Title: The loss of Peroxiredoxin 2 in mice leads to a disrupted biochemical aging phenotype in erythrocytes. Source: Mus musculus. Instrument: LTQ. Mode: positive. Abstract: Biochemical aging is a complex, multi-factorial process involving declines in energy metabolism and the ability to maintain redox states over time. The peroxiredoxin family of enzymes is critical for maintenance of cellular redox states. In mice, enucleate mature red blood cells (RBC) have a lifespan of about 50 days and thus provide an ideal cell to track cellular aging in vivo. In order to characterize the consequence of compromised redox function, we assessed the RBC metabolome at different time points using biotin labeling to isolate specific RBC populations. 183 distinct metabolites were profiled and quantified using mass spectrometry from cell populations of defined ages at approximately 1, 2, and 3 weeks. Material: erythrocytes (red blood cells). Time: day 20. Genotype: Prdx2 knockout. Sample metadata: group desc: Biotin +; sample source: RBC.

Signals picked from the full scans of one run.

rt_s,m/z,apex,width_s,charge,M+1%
323,506.4,2.8e4,2,-,-
323,616.2,2.4e4,7,-,-
323,663.3,1.9e4,2,-,-
323,330.1,7.9e4,4,-,-
323,398.2,7.0e4,6,-,-
323,731.5,3.7e4,2,-,-
323,480.2,3.2e4,3,-,-
323,725.7,3.1e4,2,-,-
323,577.5,3.0e4,6,-,-
323,237.2,1.7e4,6,-,-
323,829.5,6.0e4,2,-,-
323,758.7,4.4e4,8,-,-
323,843.3,3.7e4,4,-,-
323,705.5,3.2e4,3,-,-
323,495.5,3.2e4,11,-,-
323,846.5,2.6e4,4,-,-
323,777.6,2.6e4,4,-,-
323,620.3,2.5e4,5,-,-
323,537.3,2.2e4,4,-,-
323,364.1,1.8e4,4,-,-
323,900.2,1.5e4,3,-,-
324,720.5,7.3e4,7,1,50
324,264.2,5.8e4,2,-,-
324,763.8,4.3e4,5,-,-
324,469.2,4.3e4,5,-,-
324,172.3,4.2e4,7,-,-
324,491.4,3.8e4,4,1,46
324,446.5,3.4e4,3,-,-
324,700.5,2.4e4,4,-,-
324,693.5,2.2e4,4,-,-
324,804.8,8.0e4,2,-,-
324,300.2,7.1e4,7,-,-
324,348.1,6.6e4,2,-,-
324,306.1,4.4e4,5,-,-
324,236.3,3.4e4,2,-,-
324,822.6,3.2e4,5,-,-
324,482.3,2.9e4,4,-,-
324,465.2,2.7e4,11,-,-
324,797.4,2.7e4,8,-,-
324,798.5,2.7e4,4,-,-
324,218.1,2.6e4,18,-,-
324,282.2,2.3e4,17,-,-
324,538.2,2.2e4,4,-,-
324,850.3,2.2e4,2,-,-
325,352.2,7.0e4,2,-,-
325,332.1,4.6e4,4,-,-
325,490.2,3.5e4,7,-,-
325,268.2,3.5e4,21,-,-
325,700.0,3.5e4,7,-,-
325,493.5,3.2e4,4,-,-
325,452.2,2.9e4,7,-,-
325,747.2,2.9e4,3,-,-
325,514.1,2.9e4,3,-,-
325,351.4,2.7e4,5,-,-
325,741.7,2.5e4,4,-,-
325,497.2,2.4e4,7,-,-
325,194.2,2.3e4,7,-,-
325,845.5,2.3e4,3,-,-
325,249.2,1.9e4,3,-,-
325,226.3,1.6e4,2,-,-
325,399.3,7.3e4,4,-,-
325,316.2,6.4e4,8,-,-
325,534.2,6.0e4,4,-,-
325,299.2,5.1e4,9,-,-
325,496.3,3.4e4,4,-,-
325,701.5,3.4e4,4,-,-
325,608.4,2.8e4,2,-,-
325,681.5,2.2e4,4,-,-
325,738.3,2.1e4,6,-,-
325,869.3,1.8e4,4,-,-
325,789.9,4.9e4,2,-,-
325,171.2,4.6e4,16,-,-
325,535.3,3.8e4,3,-,-
325,905.0,3.1e4,2,-,-
325,876.4,2.9e4,6,-,-
325,582.2,2.6e4,4,1,55
325,872.1,2.2e4,6,-,-
325,254.2,1.7e4,3,-,-
326,263.3,6.7e4,2,-,-
326,285.2,5.0e4,3,-,-
326,570.4,4.2e4,2,-,-
326,506.0,2.4e4,3,-,-
326,605.4,2.1e4,3,-,-
326,585.3,1.8e4,5,-,-
326,652.3,1.7e4,4,-,-
326,824.9,7.2e4,2,-,-
326,824.2,6.6e4,4,-,-
326,803.8,4.9e4,3,-,-
326,609.6,4.8e4,2,-,-
326,566.3,4.8e4,1,-,-
326,841.7,4.7e4,2,-,-
326,817.9,4.7e4,5,-,-
326,512.1,4.4e4,7,1,53
326,802.4,4.0e4,1,-,-
326,439.4,3.8e4,2,-,-
326,844.4,3.4e4,8,-,-
326,758.1,3.1e4,2,-,-
326,310.2,2.9e4,10,-,-
326,759.1,2.8e4,3,-,-
326,728.2,2.7e4,2,-,-
326,487.5,2.5e4,6,-,-
326,783.5,2.3e4,3,-,-
326,564.3,2.2e4,5,-,-
326,782.5,2.1e4,3,-,-
326,615.2,1.6e4,2,-,-
326,438.3,7.6e4,2,-,-
326,460.3,7.4e4,3,-,-
326,647.1,4.5e4,2,-,-
326,421.7,3.9e4,2,-,-
326,611.6,3.9e4,3,-,-
326,727.1,2.9e4,3,-,-
326,874.5,2.4e4,5,-,-
326,561.4,2.2e4,5,-,-
326,467.2,2.1e4,3,-,-
327,461.3,4.7e4,4,-,-
327,523.6,3.8e4,3,-,-
327,860.6,3.2e4,3,-,-
327,540.3,2.7e4,7,-,-
327,674.3,2.6e4,1,-,-
327,815.5,7.2e4,3,-,-
327,637.2,7.2e4,3,-,-
327,365.2,7.2e4,3,-,-
327,766.4,6.5e4,2,-,-
327,432.3,6.0e4,7,-,-
327,771.6,6.0e4,2,-,-
327,485.6,3.0e4,4,-,-
327,696.1,2.6e4,6,-,-
327,667.4,1.7e4,5,-,-
327,911.5,1.4e4,3,-,-
328,468.0,8.0e4,3,1,39
328,486.2,5.6e4,2,-,-
328,379.3,5.5e4,4,-,-
328,683.6,4.3e4,3,1,56
328,776.5,3.9e4,6,-,-
328,533.4,3.9e4,5,-,-
328,437.1,3.9e4,3,-,-
328,576.4,2.9e4,10,-,-
328,846.0,2.7e4,3,-,-
328,574.4,2.2e4,3,-,-
328,902.4,2.0e4,4,-,-
328,803.3,2.0e4,4,-,-
328,424.1,7.5e4,3,-,-
328,854.3,6.0e4,3,1,55
328,321.2,5.5e4,5,-,-
328,824.3,5.3e4,1,-,-
328,852.8,4.8e4,6,-,-
328,728.6,4.7e4,3,1,62
328,825.6,4.6e4,2,-,-
328,404.2,3.9e4,8,-,-
328,510.5,3.6e4,5,-,-
328,577.5,2.9e4,3,-,-
328,738.7,2.7e4,3,-,-
328,706.6,2.6e4,11,-,-
328,482.0,2.5e4,3,-,-
328,347.4,2.4e4,3,-,-
328,179.1,2.3e4,14,-,-
328,619.4,2.2e4,5,-,-
328,580.9,2.1e4,3,-,-
328,317.4,6.3e4,2,-,-
328,408.3,5.1e4,6,-,-
328,326.2,4.6e4,3,-,-
328,804.5,3.6e4,4,-,-
328,821.8,3.3e4,2,-,-
328,228.3,3.1e4,6,-,-
328,718.7,2.8e4,10,-,-
328,630.3,2.7e4,3,-,-
328,861.5,2.3e4,4,-,-
328,685.4,1.9e4,6,-,-
328,689.7,1.6e4,3,-,-
328,558.4,1.6e4,7,-,-
329,850.4,8.0e4,1,1,59
329,484.3,6.8e4,2,-,-
329,407.4,6.6e4,5,-,-
329,278.3,5.8e4,3,-,-
329,777.8,4.6e4,3,-,-
329,352.1,4.4e4,3,-,-
329,751.4,2.5e4,2,-,-
329,294.5,2.0e4,3,-,-
329,374.2,1.5e4,3,-,-
329,636.2,7.5e4,2,-,-
329,322.5,6.6e4,3,-,-
329,453.4,5.8e4,9,-,-
329,210.2,5.1e4,8,-,-
329,364.1,4.9e4,2,-,-
329,440.0,4.3e4,5,-,-
329,779.4,4.0e4,11,-,-
329,800.6,3.4e4,3,-,-
329,717.7,3.1e4,8,-,-
329,483.4,3.1e4,7,-,-
329,714.9,2.3e4,5,-,-
329,719.7,2.1e4,2,-,-
329,638.0,2.1e4,2,-,-
329,672.8,2.0e4,4,-,-
330,752.3,6.8e4,8,-,-
330,656.4,4.4e4,2,-,-
330,707.5,3.9e4,3,-,-
330,856.2,3.8e4,2,-,-
330,312.2,2.8e4,2,-,-
330,866.4,2.8e4,2,-,-
330,723.8,2.6e4,2,-,-
